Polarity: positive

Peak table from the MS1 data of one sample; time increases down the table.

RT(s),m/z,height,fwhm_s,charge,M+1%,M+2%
938,616.588,4.6e1,6,-,-,-
938,600.547,3.7e1,4,-,-,-
938,666.685,2.7e1,5,-,-,-
938,142.993,2.7e1,7,-,-,-
938,532.487,2.6e1,4,-,-,-
938,603.574,2.1e1,5,-,-,-
938,661.657,2.1e1,5,-,-,-
938,659.627,2.0e1,7,-,-,-
938,480.447,1.9e1,6,-,-,-
938,492.464,1.3e1,4,-,-,-
939,637.649,3.4e1,5,-,-,-
939,595.582,2.9e1,3,-,-,-
939,678.694,2.4e1,4,-,-,-
939,716.695,2.0e1,4,-,-,-
939,380.339,1.5e1,4,-,-,-
939,671.640,1.1e1,5,-,-,-
939,285.912,8.1e0,4,-,-,-
939,534.506,5.3e1,9,-,-,-
939,115.967,3.9e1,14,-,-,-
939,650.663,3.9e1,2,-,-,-
939,591.576,3.4e1,5,-,-,-
939,642.607,2.8e1,2,-,-,-
939,103.958,2.2e1,9,-,-,-
939,679.682,2.1e1,4,-,-,-
939,698.674,1.8e1,5,-,-,-
939,519.473,1.6e1,9,-,-,-
939,125.974,9.5e0,7,-,-,-
940,591.565,4.0e1,6,-,-,-
940,575.550,3.4e1,6,-,-,-
940,674.651,3.4e1,4,-,-,-
940,546.504,3.3e1,4,-,-,-
940,663.672,2.3e1,4,-,-,-
940,675.664,2.3e1,6,-,-,-
940,588.550,5.3e1,4,-,-,-
940,602.569,5.1e1,6,-,-,-
940,624.634,4.9e1,6,-,-,-
940,565.550,4.7e1,2,-,-,-
940,507.276,4.1e1,6,-,-,-
940,556.585,3.1e1,7,-,-,-
940,589.546,2.9e1,4,-,-,-
940,357.269,2.0e1,2,-,-,-
940,637.392,1.1e1,3,-,-,-
941,165.991,2.9e1,4,-,-,-
941,506.482,2.8e1,8,-,-,-
941,645.627,2.7e1,6,-,-,-
941,558.510,2.2e1,7,-,-,-
941,528.535,2.1e1,6,-,-,-
941,615.559,2.0e1,3,-,-,-
941,424.369,1.7e1,5,-,-,-
941,927.252,1.6e1,5,-,-,-
941,284.918,4.1e1,4,-,-,-
941,595.596,2.8e1,4,-,-,-
941,712.656,2.1e1,3,-,-,-
942,548.521,5.0e1,11,-,-,-
942,563.536,4.6e1,16,-,-,-
942,664.671,4.3e1,18,-,-,-
942,617.588,4.0e1,6,-,-,-
942,313.271,3.7e1,4,-,-,-
942,539.543,3.6e1,7,-,-,-
942,401.289,2.6e1,4,-,-,-
942,523.513,2.4e1,7,-,-,-
942,680.709,1.9e1,5,-,-,-
942,632.612,5.4e1,14,-,-,-
942,407.329,4.7e1,4,-,-,-
942,596.607,4.6e1,6,-,-,-
942,508.492,3.8e1,25,-,-,-
942,686.663,2.8e1,3,-,-,-
942,182.188,1.8e1,4,-,-,-
942,117.965,1.4e1,3,-,-,-
942,708.520,1.0e1,4,-,-,-
943,574.537,4.4e1,16,-,-,-
943,598.633,2.5e1,7,-,-,-
943,544.486,2.1e1,6,-,-,-
943,638.650,4.9e1,6,-,-,-
943,145.957,3.5e1,18,-,-,-
943,525.515,3.3e1,16,-,-,-
943,575.540,3.2e1,6,-,-,-
943,549.528,2.6e1,5,-,-,-
943,569.575,2.5e1,5,-,-,-
943,629.582,1.9e1,3,-,-,-
943,720.731,1.4e1,4,-,-,-
944,572.513,3.7e1,8,-,-,-
944,555.577,2.9e1,8,-,-,-
944,535.496,2.6e1,6,-,-,-
944,545.488,1.5e1,5,-,-,-
944,526.536,4.9e1,21,-,-,-
944,660.648,4.9e1,7,-,-,-
944,678.700,3.4e1,4,-,-,-
944,672.637,2.8e1,5,-,-,-
944,100.960,1.7e1,10,-,-,-
944,504.460,1.6e1,5,-,-,-
944,597.503,1.1e1,2,-,-,-
945,648.651,5.8e1,10,-,-,-
945,524.522,5.6e1,7,-,-,-
945,512.516,4.4e1,25,-,-,-
945,494.475,3.2e1,6,-,-,-
945,651.644,2.9e1,5,-,-,-
945,649.640,2.8e1,13,-,-,-
945,758.478,1.6e1,5,-,-,-
945,136.021,1.4e1,7,-,-,-
